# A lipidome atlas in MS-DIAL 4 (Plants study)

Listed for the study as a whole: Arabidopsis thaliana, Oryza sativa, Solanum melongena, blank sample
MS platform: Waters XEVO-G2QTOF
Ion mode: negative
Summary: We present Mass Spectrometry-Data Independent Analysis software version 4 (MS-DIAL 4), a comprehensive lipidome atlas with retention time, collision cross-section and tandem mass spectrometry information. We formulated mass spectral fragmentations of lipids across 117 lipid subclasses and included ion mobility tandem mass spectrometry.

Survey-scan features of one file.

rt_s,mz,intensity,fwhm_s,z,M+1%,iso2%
649,139.0067,3.1e2,3,-,-,-
650,197.8108,3.9e2,6,-,-,-
650,377.2669,2.9e2,3,-,-,-
650,144.9184,4.6e2,2,-,-,-
650,124.0510,6.1e2,3,-,-,-
650,144.8826,5.0e2,5,-,-,-
650,182.8358,2.7e2,2,-,-,-
650,485.2837,2.5e2,3,-,-,-
651,142.8848,2.5e2,2,-,-,-
651,245.9455,3.5e2,2,-,-,-
651,130.9924,2.9e2,2,-,-,-
652,101.9331,3.9e2,3,-,-,-
652,142.8821,3.4e2,2,-,-,-
652,113.0353,3.4e2,1,-,-,-
652,144.9240,2.6e2,2,-,-,-
652,160.8907,2.5e2,4,-,-,-
652,672.4645,4.7e2,5,-,-,-
652,231.9342,4.2e2,2,-,-,-
652,139.0505,2.9e2,2,-,-,-
652,693.4520,5.8e2,5,-,-,-
652,255.8235,3.6e2,6,-,-,-
653,106.0413,5.1e2,4,-,-,-
653,102.9326,2.4e2,1,-,-,-
653,159.9812,2.5e2,2,-,-,-
654,257.8178,3.5e2,4,-,-,-
654,142.8845,5.5e2,1,-,-,-
654,125.0357,4.0e2,2,-,-,-
654,110.0426,4.0e2,2,-,-,-
654,159.8906,3.5e2,2,-,-,-
654,694.4721,3.4e2,2,-,-,-
654,123.0544,3.4e2,4,-,-,-
654,197.8074,3.1e2,5,-,-,-
655,245.9397,4.4e2,1,-,-,-
655,697.4802,3.5e2,4,-,-,-
655,322.7135,3.0e2,1,-,-,-
655,130.9876,3.0e2,1,-,-,-
655,156.9826,3.4e2,3,-,-,-
655,182.8380,2.6e2,2,-,-,-
655,136.0525,2.6e2,3,-,-,-
655,485.2765,2.6e2,3,-,-,-
656,187.9423,5.6e2,2,-,-,-
656,123.0576,3.9e2,4,-,-,-
656,124.0499,3.9e2,2,-,-,-
656,937.5373,4.4e2,1,-,-,-
656,693.4445,4.2e2,2,-,-,-
656,110.0379,2.7e2,2,-,-,-
656,112.9994,2.5e2,1,-,-,-
657,159.9763,6.0e2,4,-,-,-
657,221.8408,2.8e2,2,-,-,-
657,146.8791,2.7e2,2,-,-,-
657,673.4792,2.6e2,5,-,-,-
657,670.4562,3.2e2,1,-,-,-
657,112.9854,2.6e2,2,-,-,-
657,255.8226,3.5e2,5,-,-,-
658,130.9921,3.0e2,4,-,-,-
658,219.8440,2.4e2,2,-,-,-
658,127.0519,3.1e2,5,-,-,-
658,672.4757,3.7e2,5,-,-,-
659,142.8805,3.8e2,3,-,-,-
659,696.4684,3.7e2,5,-,-,-
659,156.8922,3.2e2,2,-,-,-
659,110.0458,2.8e2,3,-,-,-
659,115.9224,4.7e2,1,-,-,-
659,144.8791,4.2e2,2,-,-,-
659,694.4505,3.2e2,4,-,-,-
659,257.8201,2.6e2,7,-,-,-
659,697.4848,3.5e2,4,-,-,-
660,197.8115,2.5e2,3,-,-,-
660,937.5385,2.7e2,5,-,-,-
660,150.0668,5.6e2,2,-,-,-
660,245.9511,4.2e2,3,-,-,-
661,123.0557,4.2e2,3,-,-,-
662,136.0502,3.4e2,4,-,-,-
663,159.9788,5.1e2,3,-,-,-
663,124.0526,5.0e2,7,-,-,-
663,672.4776,3.0e2,1,-,-,-
663,110.0329,2.5e2,3,-,-,-
663,187.9439,2.4e2,2,-,-,-
663,162.8928,2.4e2,3,-,-,-
663,937.5197,3.4e2,2,-,-,-
664,142.8830,5.0e2,5,-,-,-
664,697.4822,5.3e2,3,-,-,-
664,320.7203,3.7e2,3,-,-,-
664,127.0522,3.4e2,1,-,-,-
664,159.8943,2.5e2,4,-,-,-
664,226.8972,3.2e2,2,-,-,-
665,694.4475,2.4e2,3,-,-,-
665,320.7124,2.6e2,5,-,-,-
665,243.9538,3.1e2,3,-,-,-
665,195.8154,3.3e2,2,-,-,-
666,144.8804,6.2e2,9,-,-,-
666,696.4762,4.5e2,9,-,-,-
666,130.0436,2.9e2,2,-,-,-
666,187.9404,5.0e2,7,-,-,-
667,121.0380,2.9e2,3,-,-,-
667,694.4455,2.9e2,4,-,-,-
667,134.8936,2.5e2,2,-,-,-
668,231.9334,4.7e2,9,-,-,-
668,110.0369,4.5e2,2,-,-,-
668,672.4693,4.0e2,2,-,-,-
668,202.9401,2.7e2,3,-,-,-
668,160.8902,3.0e2,2,-,-,-
669,136.0521,4.0e2,4,-,-,-
669,673.4674,2.9e2,4,-,-,-
669,134.0359,4.1e2,2,-,-,-
670,696.4669,4.9e2,4,-,-,-
670,130.9952,3.3e2,2,-,-,-
670,693.4508,5.7e2,5,-,-,-
670,159.9754,4.8e2,2,-,-,-
670,231.9296,3.7e2,3,-,-,-
670,320.7195,3.0e2,3,-,-,-
670,221.8426,2.5e2,2,-,-,-
671,123.0546,3.7e2,3,-,-,-
671,101.9339,3.6e2,3,-,-,-
672,142.8808,4.1e2,3,-,-,-
672,231.9345,3.1e2,2,-,-,-
672,673.4794,2.8e2,3,-,-,-
672,125.0353,2.6e2,2,-,-,-
672,320.7144,3.0e2,4,-,-,-
672,146.9676,2.6e2,2,-,-,-
672,112.9850,3.9e2,3,-,-,-
672,136.0524,3.6e2,5,-,-,-
672,219.8459,2.8e2,4,-,-,-
672,177.8630,2.6e2,2,-,-,-
673,691.4263,2.7e2,1,-,-,-
673,124.0552,3.2e2,2,-,-,-
673,670.4466,3.4e2,3,-,-,-
673,669.4530,4.0e2,2,-,-,-
673,180.8583,2.5e2,2,-,-,-
674,672.4675,4.0e2,10,-,-,-
674,257.8195,2.6e2,2,-,-,-
674,197.8076,4.7e2,2,-,-,-
674,134.0362,3.2e2,1,-,-,-
675,231.9295,3.5e2,3,-,-,-
675,698.4863,2.5e2,5,-,-,-
675,673.4715,3.9e2,2,-,-,-
676,136.0509,3.7e2,4,-,-,-
676,130.0380,3.2e2,3,-,-,-
676,219.8412,3.6e2,2,-,-,-
677,697.4770,6.1e2,4,-,-,-
677,127.0507,3.6e2,3,-,-,-
677,110.0364,2.8e2,4,-,-,-
677,144.9233,4.9e2,1,-,-,-
678,134.0361,3.7e2,4,-,-,-
678,123.0559,3.3e2,4,-,-,-
678,148.0523,3.3e2,4,-,-,-
678,187.9443,4.5e2,5,-,-,-
678,162.8911,3.1e2,4,-,-,-
678,146.9703,3.0e2,1,-,-,-
678,112.9964,2.9e2,2,-,-,-
679,144.8818,5.8e2,2,-,-,-
679,137.0333,2.7e2,3,-,-,-
679,695.4720,6.8e2,6,-,-,-
679,130.0420,2.8e2,3,-,-,-
680,159.9781,4.1e2,2,-,-,-
680,673.4798,2.8e2,3,-,-,-
680,756.4429,2.6e2,1,-,-,-
680,106.0412,5.2e2,9,-,-,-
680,257.8158,3.2e2,3,-,-,-
680,125.0368,2.5e2,4,-,-,-
680,142.8810,4.4e2,3,-,-,-
680,150.0680,3.0e2,3,-,-,-
681,693.4460,5.4e2,10,-,-,-
681,122.0371,3.2e2,1,-,-,-
681,197.8092,2.7e2,4,-,-,-
681,245.9473,2.7e2,3,-,-,-
681,219.8439,3.2e2,5,-,-,-
682,758.4648,3.4e2,3,-,-,-
682,231.9362,3.8e2,2,-,-,-
682,182.8372,3.2e2,3,-,-,-
683,226.9003,2.7e2,2,-,-,-
683,144.8831,5.1e2,5,-,-,-
684,697.4814,3.7e2,5,-,-,-
684,693.4547,4.2e2,1,-,-,-
684,159.9742,5.2e2,5,-,-,-
684,231.9323,3.9e2,1,-,-,-
685,146.9648,3.7e2,7,-,-,-
685,195.8093,2.6e2,2,-,-,-
685,125.0371,2.5e2,2,-,-,-
685,669.4525,5.2e2,4,-,-,-
685,672.4689,4.7e2,8,-,-,-
685,137.0326,3.9e2,2,-,-,-
685,197.8077,3.6e2,2,-,-,-
685,322.7224,2.7e2,2,-,-,-
686,245.9518,4.2e2,2,-,-,-
686,134.0343,2.8e2,4,-,-,-
686,693.4494,4.9e2,2,-,-,-
686,136.0507,4.9e2,3,-,-,-
686,136.0537,4.4e2,4,-,-,-
687,150.0683,3.8e2,2,-,-,-
687,693.4567,3.6e2,3,-,-,-
688,698.4841,2.4e2,3,-,-,-
688,146.9690,4.7e2,2,-,-,-
688,673.4711,2.9e2,4,-,-,-
688,156.9844,2.5e2,3,-,-,-
689,101.9331,2.9e2,6,-,-,-
689,122.0363,2.8e2,2,-,-,-
689,322.7160,2.6e2,3,-,-,-
689,377.2716,3.5e2,2,-,-,-
689,257.8225,3.1e2,3,-,-,-
689,148.0500,2.5e2,2,-,-,-
690,112.9861,3.5e2,2,-,-,-
690,134.8947,2.7e2,2,-,-,-
690,221.8428,3.3e2,2,-,-,-
690,159.9752,3.5e2,3,-,-,-
690,142.8793,2.8e2,2,-,-,-
691,201.9588,3.4e2,1,-,-,-
691,124.0527,6.0e2,2,-,-,-
691,144.9234,4.8e2,4,-,-,-
691,124.0491,3.9e2,3,-,-,-
691,112.9986,3.0e2,2,-,-,-
691,669.4468,5.5e2,7,-,-,-
691,160.8956,2.5e2,1,-,-,-
692,101.9353,3.1e2,5,-,-,-
692,257.8176,3.2e2,2,-,-,-
692,112.9915,4.3e2,2,-,-,-
692,219.8436,4.3e2,5,-,-,-
692,144.8833,3.5e2,4,-,-,-
692,691.4378,3.2e2,4,-,-,-
692,255.8252,2.8e2,4,-,-,-
692,670.4602,3.0e2,5,-,-,-
692,102.9330,2.9e2,1,-,-,-
693,693.4468,5.0e2,8,1,52,-
693,156.9806,2.5e2,1,-,-,-
693,124.0527,4.5e2,2,-,-,-
693,137.0339,3.2e2,2,-,-,-
693,670.4482,2.9e2,3,-,-,-
693,696.4698,6.2e2,9,-,-,-
694,231.9344,5.4e2,5,-,-,-
694,112.9976,2.9e2,2,-,-,-
694,146.9667,2.8e2,2,-,-,-
694,136.0533,2.8e2,2,-,-,-
694,282.9197,2.7e2,1,-,-,-
695,144.8803,6.1e2,7,-,-,-
695,113.0024,2.7e2,4,-,-,-
695,182.8396,2.6e2,2,-,-,-
695,110.0342,4.1e2,2,-,-,-
695,142.8825,4.0e2,2,-,-,-
695,106.0386,3.4e2,2,-,-,-
695,322.7136,3.2e2,4,-,-,-
695,125.0365,2.7e2,1,-,-,-
695,162.8916,3.1e2,2,-,-,-
696,148.0508,4.7e2,2,-,-,-
696,110.0400,2.4e2,4,-,-,-
696,159.8933,2.9e2,2,-,-,-
696,697.4804,5.7e2,2,-,-,-
696,320.7151,2.6e2,4,-,-,-
697,106.0407,3.2e2,6,-,-,-
697,102.9336,2.9e2,3,-,-,-
697,485.2829,3.1e2,1,-,-,-
698,136.0512,3.3e2,5,-,-,-
699,124.0504,4.7e2,6,-,-,-
699,377.2744,2.7e2,2,-,-,-
699,110.0304,2.5e2,3,-,-,-
700,197.8021,4.8e2,1,-,-,-
700,134.0354,4.0e2,2,-,-,-
700,951.5280,2.5e2,2,-,-,-
700,110.0434,2.4e2,2,-,-,-
700,691.4421,3.0e2,2,-,-,-
700,672.4648,5.2e2,5,-,-,-
700,148.0532,3.6e2,3,-,-,-
700,257.8218,3.0e2,8,-,-,-
700,224.8977,2.8e2,1,-,-,-
701,219.8462,5.8e2,1,-,-,-
701,112.9996,4.9e2,1,-,-,-
701,101.9337,3.8e2,3,-,-,-
701,159.8919,3.0e2,4,-,-,-
701,139.0488,2.9e2,1,-,-,-
702,201.9368,4.8e2,2,-,-,-
702,697.4880,4.2e2,2,-,-,-
702,322.7171,3.8e2,4,-,-,-
703,124.0522,4.8e2,1,-,-,-
703,231.9310,4.5e2,6,-,-,-
703,142.8823,4.0e2,4,-,-,-
703,320.7173,3.4e2,2,-,-,-
703,146.9663,4.0e2,7,-,-,-
704,672.4794,3.5e2,4,-,-,-
704,243.9595,3.0e2,1,-,-,-
704,110.0459,2.5e2,4,-,-,-
704,696.4672,4.9e2,4,-,-,-
704,127.0513,4.3e2,2,-,-,-
704,160.8938,3.1e2,1,-,-,-
704,123.0554,4.6e2,2,-,-,-
705,671.4687,7.2e2,3,-,-,-
705,134.0352,3.3e2,5,-,-,-
705,255.8234,4.0e2,1,-,-,-
705,224.8985,2.5e2,3,-,-,-
705,245.9494,4.0e2,3,-,-,-
706,938.5187,2.9e2,1,-,-,-
706,226.8999,2.6e2,1,-,-,-
706,150.0687,2.5e2,3,-,-,-
706,697.4625,4.4e2,3,-,-,-
706,197.8073,2.7e2,8,-,-,-
706,113.0010,4.5e2,2,-,-,-
706,136.0503,3.7e2,2,-,-,-
706,110.0422,3.5e2,2,-,-,-
706,160.8914,2.9e2,3,-,-,-
706,691.4241,2.8e2,3,-,-,-
707,144.8817,5.0e2,4,-,-,-
707,125.0378,3.3e2,1,-,-,-
707,693.4457,5.6e2,5,1,37,-
707,377.2697,2.5e2,2,-,-,-
707,187.9424,3.8e2,4,-,-,-
707,257.8219,2.9e2,3,-,-,-
707,127.0498,2.7e2,2,-,-,-
707,148.0509,3.1e2,4,-,-,-
708,123.0577,3.4e2,3,-,-,-
708,146.9659,4.8e2,5,-,-,-
708,139.9973,3.8e2,2,-,-,-
708,130.0383,3.2e2,3,-,-,-
708,110.0306,2.5e2,2,-,-,-
709,697.4817,6.2e2,4,1,26,-
709,159.9766,5.3e2,9,-,-,-
709,322.7192,4.2e2,3,-,-,-
709,136.0527,4.1e2,2,-,-,-
709,136.0431,2.6e2,2,-,-,-
709,670.4634,2.5e2,4,-,-,-
710,106.0410,4.0e2,5,-,-,-
710,195.8101,3.5e2,3,-,-,-
710,120.0582,3.3e2,3,-,-,-
710,162.8898,3.1e2,2,-,-,-
710,134.0383,2.7e2,4,-,-,-
710,124.0521,4.6e2,4,-,-,-
711,937.5395,3.3e2,3,-,-,-
712,756.4474,2.7e2,3,-,-,-
712,255.8252,3.2e2,2,-,-,-
712,197.8103,3.1e2,7,-,-,-
712,245.9457,3.4e2,3,-,-,-
712,101.9341,3.5e2,2,-,-,-
713,731.4328,2.5e2,1,1,53,-
713,231.9299,4.5e2,4,-,-,-
713,112.9997,3.8e2,5,-,-,-
713,146.9636,3.4e2,2,-,-,-
713,320.7238,3.3e2,1,-,-,-
714,134.0319,3.1e2,3,-,-,-
714,673.4778,2.8e2,4,-,-,-
714,257.8181,2.6e2,2,-,-,-
715,672.4681,5.8e2,6,-,-,-
715,691.4326,3.3e2,2,-,-,-
715,146.9670,4.3e2,4,-,-,-
715,670.4503,3.0e2,2,-,-,-
715,150.0670,2.8e2,2,-,-,-
715,320.7169,2.5e2,3,-,-,-
715,123.0562,3.2e2,4,-,-,-
715,322.7166,2.9e2,4,-,-,-
715,127.0506,2.6e2,4,-,-,-
716,110.0360,3.9e2,5,-,-,-
716,147.0598,3.3e2,2,-,-,-
716,243.9528,2.9e2,4,-,-,-
716,182.8353,5.0e2,1,-,-,-
716,112.9999,2.8e2,4,-,-,-
716,669.4476,6.2e2,14,-,-,-
716,112.9848,2.6e2,2,-,-,-
717,136.0513,3.6e2,9,-,-,-
717,125.0361,2.5e2,2,-,-,-
717,130.9915,2.7e2,2,-,-,-
717,670.4621,2.9e2,2,-,-,-
717,124.0524,6.7e2,7,-,-,-
717,101.9320,3.3e2,1,-,-,-
717,322.7136,3.3e2,1,-,-,-
718,156.9813,2.5e2,5,-,-,-
718,221.8449,2.8e2,1,-,-,-
718,144.8767,4.0e2,2,-,-,-
718,197.8124,2.9e2,2,-,-,-
719,255.8250,3.7e2,1,-,-,-
719,320.7097,3.2e2,3,-,-,-
719,257.8172,2.5e2,2,-,-,-
719,697.4792,4.5e2,2,-,-,-
719,195.8103,4.0e2,2,-,-,-
720,127.0500,2.6e2,3,-,-,-
720,144.8804,4.1e2,2,-,-,-
720,257.8215,3.7e2,2,-,-,-
720,150.0672,3.0e2,2,-,-,-
720,134.0372,2.7e2,4,-,-,-
720,112.9875,2.9e2,2,-,-,-
721,699.4969,2.6e2,2,-,-,-
721,221.8397,2.4e2,2,-,-,-
721,159.9794,4.4e2,2,-,-,-
721,693.4439,5.1e2,2,-,-,-
721,146.9654,4.2e2,2,-,-,-
721,257.8183,3.4e2,1,-,-,-
721,110.0387,2.8e2,3,-,-,-
722,106.0416,4.7e2,3,-,-,-
722,122.0360,3.1e2,4,-,-,-
722,139.0048,2.9e2,1,-,-,-
722,134.0390,2.8e2,2,-,-,-
722,231.9342,4.9e2,2,-,-,-
722,101.9354,4.3e2,2,-,-,-
722,377.2735,2.7e2,4,-,-,-
722,231.9297,2.8e2,3,-,-,-
722,123.0573,5.4e2,2,-,-,-
723,696.4677,4.5e2,3,-,-,-
723,110.0447,3.5e2,2,-,-,-
723,134.0359,3.5e2,2,-,-,-
723,127.0489,2.8e2,3,-,-,-
723,697.4734,4.5e2,4,-,-,-
724,257.8241,2.8e2,2,-,-,-
724,127.0524,3.3e2,2,-,-,-
724,144.8819,5.5e2,6,-,-,-
724,187.9439,3.2e2,5,-,-,-
